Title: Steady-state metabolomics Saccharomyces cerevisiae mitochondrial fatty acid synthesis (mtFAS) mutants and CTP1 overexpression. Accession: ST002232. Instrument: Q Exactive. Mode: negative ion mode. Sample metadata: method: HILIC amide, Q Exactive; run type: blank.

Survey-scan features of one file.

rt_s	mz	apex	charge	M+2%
469	106.041	2.0e6	-	-
472	106.041	4.5e6	1	-
472	109.041	1.8e6	1	-
478	106.041	2.4e6	1	-
481	106.041	3.8e6	1	-
483	106.041	3.1e6	-	-
487	134.895	4.7e6	1	29
490	91.030	3.5e6	1	-
490	132.057	3.0e6	1	-
490	130.041	2.6e6	1	-
490	145.052	1.9e6	1	9
490	120.057	1.8e6	1	-
490	105.046	1.6e6	-	-
490	118.041	1.6e6	-	-
490	171.068	1.5e6	1	-
491	109.041	3.7e6	1	-
491	83.025	2.3e6	-	-
491	134.036	1.5e6	1	-
491	98.025	1.8e6	1	-
493	179.035	6.4e6	1	-
493	135.046	2.9e6	-	-
495	109.041	3.0e6	-	-
496	109.041	4.2e6	1	-
496	91.030	3.0e6	1	-
496	83.025	3.0e6	1	-
496	132.057	2.4e6	-	-
496	130.041	1.8e6	1	-
496	148.052	1.7e6	-	-
496	134.036	1.7e6	-	-
496	122.036	1.6e6	-	-
498	106.041	6.0e6	1	-
498	109.041	2.3e6	-	-
498	83.025	1.8e6	-	-
501	85.004	2.1e6	1	-
501	116.929	4.4e6	-	-
505	109.041	3.4e6	1	-
505	91.030	2.5e6	1	-
505	132.057	2.0e6	-	-
505	130.041	1.6e6	1	-
508	106.041	8.2e6	1	-
508	83.025	2.0e6	-	-
508	132.057	1.7e6	1	-
509	109.041	2.9e6	-	-
516	109.041	3.5e6	1	-
516	83.025	2.5e6	-	-
516	91.030	2.5e6	-	-
516	132.057	1.9e6	1	-
521	109.041	4.4e6	1	-
521	83.025	3.3e6	-	-
521	91.030	2.6e6	1	-
521	98.025	2.4e6	1	-
521	132.057	1.9e6	1	-
521	134.036	1.8e6	1	-
521	148.052	1.6e6	1	-
521	122.036	1.6e6	-	-
526	91.030	1.7e6	-	-
529	109.041	2.6e6	1	-
529	83.025	2.1e6	-	-
529	91.030	2.0e6	-	-
529	132.057	1.5e6	1	-
531	130.041	1.6e6	1	-
535	83.025	1.7e6	-	-
538	109.041	2.9e6	1	-
538	91.030	2.2e6	1	2
538	83.025	2.2e6	-	-
538	132.057	1.8e6	1	-
542	106.041	7.1e6	1	-
551	109.041	2.3e6	-	-
551	91.030	2.0e6	1	-
551	132.057	1.7e6	1	-
551	83.025	1.5e6	-	-
569	130.041	1.5e6	1	-
576	85.004	1.9e6	-	-
581	109.041	2.6e6	-	-
581	83.025	2.1e6	-	-
581	91.030	1.9e6	-	-
588	106.041	7.0e6	1	-
588	109.041	2.5e6	1	-
588	83.025	1.9e6	-	-
588	98.025	1.8e6	-	-
588	91.030	1.7e6	1	-
590	83.025	1.6e6	-	-
590	106.041	4.7e6	-	-
590	109.041	1.9e6	1	-
600	85.004	2.0e6	-	-
603	106.041	8.1e6	1	-
603	109.041	2.7e6	1	-
603	83.025	1.9e6	-	-
603	91.030	1.8e6	1	-
603	132.057	1.5e6	1	-
607	106.041	7.9e6	1	-
609	106.041	7.5e6	1	-
609	109.041	2.5e6	-	-
609	83.025	1.7e6	-	-
609	91.030	1.7e6	1	-
612	106.041	5.4e6	-	-
612	130.041	1.6e6	1	-
616	106.041	3.3e6	-	-
622	106.041	4.5e6	1	-
623	146.966	2.2e6	-	-
623	106.041	8.8e6	1	-
626	109.041	2.8e6	1	-
626	91.030	2.5e6	1	-
626	132.057	2.2e6	1	2
626	130.041	1.9e6	1	-
626	83.025	1.7e6	-	-
629	109.041	2.1e6	-	-
629	91.030	1.8e6	-	-
631	109.041	2.6e6	1	-
631	91.030	2.0e6	-	-
631	83.025	1.9e6	-	-
632	109.041	3.6e6	1	-
632	91.030	3.1e6	1	-
632	132.057	3.0e6	1	-
632	130.041	2.8e6	1	-
632	83.025	2.6e6	1	-
632	120.057	2.1e6	-	-
632	134.036	1.9e6	-	-
632	148.052	1.8e6	-	-
632	145.052	1.6e6	1	14
632	105.046	1.5e6	-	-
632	171.068	1.5e6	-	-
632	131.037	1.5e6	-	-
632	122.036	1.5e6	-	-
635	109.041	7.6e6	1	-
635	91.030	6.8e6	1	-
635	83.025	5.2e6	-	-
635	145.052	3.5e6	1	15
635	148.052	3.3e6	1	-
635	105.046	3.2e6	1	61
635	124.052	2.5e6	-	-
635	107.037	2.5e6	-	-
635	136.052	2.3e6	1	-
635	122.036	2.3e6	-	-
635	92.026	2.2e6	-	-
635	107.025	2.0e6	-	-
635	150.067	2.0e6	-	-
635	123.057	2.0e6	-	-
635	95.025	1.7e6	-	-
635	121.041	1.7e6	-	-
635	82.030	1.6e6	-	-
635	133.052	1.6e6	1	-
635	130.041	6.6e6	1	3
635	132.057	6.1e6	1	3
635	120.057	4.6e6	1	-
635	171.068	3.8e6	1	-
635	157.052	3.5e6	1	4
635	131.037	3.3e6	1	-
635	134.036	3.1e6	1	-
635	118.041	2.8e6	-	-
635	159.068	2.3e6	1	-
635	144.057	2.2e6	1	10
635	90.010	2.0e6	-	-
635	116.026	1.9e6	1	9
635	163.063	1.9e6	1	-
635	121.052	1.8e6	-	-
635	160.052	1.7e6	1	-
635	89.015	1.6e6	-	-
635	175.063	1.6e6	1	10
635	156.057	1.6e6	1	20
635	187.063	1.6e6	1	-
635	147.068	1.5e6	1	13
635	146.036	1.5e6	-	-
637	83.025	3.8e6	-	-
637	98.025	1.7e6	-	-
639	85.004	2.9e6	-	-
640	130.041	3.7e6	1	3
640	132.057	3.7e6	1	3
640	120.057	2.6e6	1	-
640	171.068	2.2e6	-	-
640	157.052	2.0e6	-	-
640	145.052	1.9e6	-	-
640	105.046	1.9e6	-	-
640	131.037	1.8e6	1	-
640	118.041	1.7e6	1	-
640	109.041	4.9e6	-	-
641	117.020	2.0e6	-	-
642	134.895	6.4e6	-	-
642	136.892	2.0e6	-	-
644	116.929	3.3e6	-	-
644	201.026	1.8e6	-	-
644	91.030	5.5e6	1	-
644	132.057	4.9e6	1	-
644	130.041	4.9e6	1	-
644	120.057	3.4e6	-	-
644	171.068	2.9e6	-	-
644	105.046	2.6e6	-	-
644	157.052	2.6e6	-	-
644	145.052	2.5e6	-	-
644	118.041	2.2e6	-	-
644	131.037	2.2e6	-	-
644	159.068	1.9e6	-	-
644	144.057	1.9e6	-	-
644	116.026	1.8e6	1	-
646	134.895	4.5e6	-	-
646	132.057	5.8e6	1	-
646	130.041	5.7e6	1	-
646	91.030	5.4e6	1	2
646	120.057	4.4e6	1	-
646	83.025	3.8e6	-	-
646	171.068	3.4e6	1	-
646	157.052	3.2e6	1	-
646	148.052	3.1e6	1	2
646	105.046	3.1e6	-	-
646	145.052	3.0e6	1	15
646	131.037	2.9e6	-	-
646	118.041	2.5e6	-	-
646	144.057	2.2e6	1	11
646	159.068	2.2e6	1	-
646	93.010	2.1e6	-	-
646	107.037	2.1e6	-	-
646	122.036	2.0e6	-	-
646	124.052	2.0e6	-	-
646	116.026	1.8e6	-	-
646	90.010	1.8e6	1	-
646	163.063	1.8e6	1	12
646	121.052	1.7e6	-	-
646	150.068	1.6e6	-	-
646	175.063	1.5e6	-	-
646	107.025	1.5e6	1	-
646	133.052	1.5e6	-	-
646	133.041	1.5e6	-	-
647	136.892	1.7e6	-	-
649	134.895	4.7e6	-	-
649	116.929	3.0e6	-	-
649	201.026	1.9e6	-	-
649	217.003	2.5e6	1	-
649	146.966	1.5e6	-	-
650	171.068	2.2e6	-	-
650	83.025	2.4e6	-	-
651	109.041	5.0e6	-	-
651	91.030	4.6e6	-	-
651	130.041	4.6e6	-	-
651	83.025	3.3e6	-	-
651	134.036	2.7e6	1	-
651	148.052	2.5e6	-	-
651	105.046	2.5e6	-	-
651	157.052	2.4e6	-	-
651	145.052	2.3e6	-	-
651	131.037	2.2e6	-	-
651	118.041	2.1e6	1	-
651	159.068	1.9e6	-	-
651	136.052	1.8e6	-	-
651	144.057	1.8e6	-	-
651	107.037	1.6e6	1	-
651	116.026	1.5e6	1	-
651	121.041	1.5e6	-	-
653	132.057	4.6e6	1	-
653	120.057	3.3e6	-	-
653	171.068	2.6e6	-	-
654	134.895	3.6e6	-	-
655	117.020	1.8e6	-	-
656	134.895	4.2e6	-	-
656	83.025	3.9e6	-	-
656	124.052	1.9e6	-	-
656	201.026	1.8e6	-	-
657	85.004	3.4e6	-	-
660	91.030	6.0e6	1	1
660	109.041	5.7e6	1	-
660	130.041	5.5e6	1	4
660	132.057	5.3e6	1	-
660	120.057	3.9e6	1	-
660	83.025	3.7e6	-	-
660	171.068	3.1e6	1	-
660	134.036	3.1e6	1	-
660	148.052	3.1e6	1	-
660	145.052	3.1e6	-	-
660	157.052	3.0e6	1	-
660	131.037	2.8e6	1	4
660	105.046	2.7e6	1	56
660	118.041	2.5e6	-	-
660	136.052	2.2e6	1	3
660	159.068	2.2e6	1	-
660	122.036	2.1e6	1	-
660	144.057	2.0e6	1	-
660	124.052	2.0e6	-	-
660	107.037	2.0e6	-	-
660	116.026	1.9e6	1	-
660	163.063	1.8e6	-	-
660	90.010	1.7e6	-	-
660	121.041	1.7e6	-	-
660	121.052	1.6e6	-	-
660	123.057	1.6e6	1	-
660	150.067	1.6e6	-	-
660	175.063	1.6e6	1	-
660	133.052	1.5e6	-	-
660	134.895	4.7e6	-	-
660	116.929	3.3e6	-	-
660	217.003	2.4e6	-	-
660	201.026	2.2e6	-	-
661	83.025	2.8e6	-	-
661	122.036	1.5e6	-	-
664	132.057	3.9e6	1	-
664	130.041	3.6e6	-	-
664	105.046	2.3e6	-	-
664	171.068	2.1e6	-	-
664	157.052	2.1e6	-	-
664	145.052	2.0e6	1	-
664	107.037	1.9e6	1	-
664	118.041	1.9e6	1	-
664	122.036	1.8e6	-	-
664	159.068	1.6e6	-	-
664	134.895	8.2e6	-	-
664	116.929	3.6e6	-	-
664	136.892	2.7e6	-	-
664	201.026	2.1e6	-	-
665	117.020	2.2e6	-	-
665	85.004	3.3e6	-	-
665	91.030	4.7e6	-	-
665	130.041	4.1e6	1	-
665	132.057	4.1e6	1	-
665	83.025	3.7e6	1	-
665	120.057	2.8e6	-	-
665	171.068	2.4e6	1	-
665	105.046	2.3e6	-	-
665	145.052	2.2e6	-	-
665	118.041	2.2e6	-	-
665	157.052	2.0e6	1	-
665	131.037	2.0e6	-	-
665	124.052	1.8e6	-	-
665	159.068	1.8e6	-	-
665	144.057	1.6e6	-	-
665	116.026	1.6e6	1	-
665	163.063	1.6e6	-	-
665	92.026	1.5e6	-	-
666	134.895	3.3e6	-	-
669	130.041	3.2e6	-	-
669	132.057	2.9e6	-	-
669	120.057	2.3e6	-	-
669	105.046	1.9e6	-	-
669	171.068	1.8e6	1	-
669	157.052	1.7e6	1	-
669	145.052	1.6e6	-	-
671	134.895	4.9e6	-	-
671	116.929	3.1e6	-	-
671	217.003	2.1e6	1	-
671	201.026	1.9e6	-	-
672	83.025	2.0e6	-	-
673	83.025	2.4e6	-	-
674	109.041	5.6e6	1	-
674	132.057	3.8e6	1	-
674	83.025	3.8e6	-	-
674	130.041	3.2e6	-	-
674	98.025	2.5e6	-	-
674	105.046	2.3e6	-	-
674	145.052	2.3e6	-	-
674	171.068	2.1e6	-	-
674	107.037	2.0e6	-	-
674	157.052	1.8e6	-	-
675	85.005	3.1e6	-	-
675	134.895	4.9e6	-	-
675	116.929	2.8e6	-	-
675	217.003	2.5e6	-	-
675	201.026	1.9e6	-	-
675	136.892	1.5e6	-	-
675	130.041	5.3e6	-	-
675	91.030	5.2e6	1	-
675	132.057	5.1e6	1	-
675	120.057	3.5e6	-	-
675	148.052	3.0e6	1	-
675	171.068	2.8e6	-	-
675	145.052	2.8e6	-	-
675	157.052	2.7e6	-	-
675	131.037	2.7e6	-	-
675	105.046	2.6e6	-	-
675	118.041	2.2e6	-	-
675	159.068	2.0e6	-	-
675	90.010	2.0e6	-	-
675	144.057	1.9e6	-	-
675	124.052	1.9e6	-	-
675	136.052	1.9e6	-	-
675	116.026	1.7e6	-	-
675	92.026	1.6e6	-	-
675	163.063	1.6e6	-	-
675	150.067	1.5e6	-	-
675	121.052	1.5e6	-	-
677	134.895	2.2e6	-	-
677	85.004	3.7e6	-	-
678	109.041	5.7e6	1	-
678	132.057	3.9e6	-	-
678	83.025	3.8e6	-	-
678	148.052	2.3e6	-	-
678	116.929	2.2e6	-	-
678	134.036	2.2e6	-	-
678	105.046	2.1e6	-	-
678	145.052	2.0e6	-	-
678	124.052	1.9e6	-	-
678	122.036	1.9e6	-	-
678	131.037	1.7e6	-	-
678	217.003	1.6e6	-	-
679	130.041	3.8e6	-	-
679	157.052	2.1e6	-	-
680	132.057	4.3e6	-	-
680	120.057	2.9e6	-	-
680	157.052	2.2e6	-	-
680	171.068	2.1e6	-	-
680	159.068	1.7e6	-	-
680	144.057	1.6e6	1	-
681	109.041	5.4e6	-	-
681	91.030	4.9e6	-	-
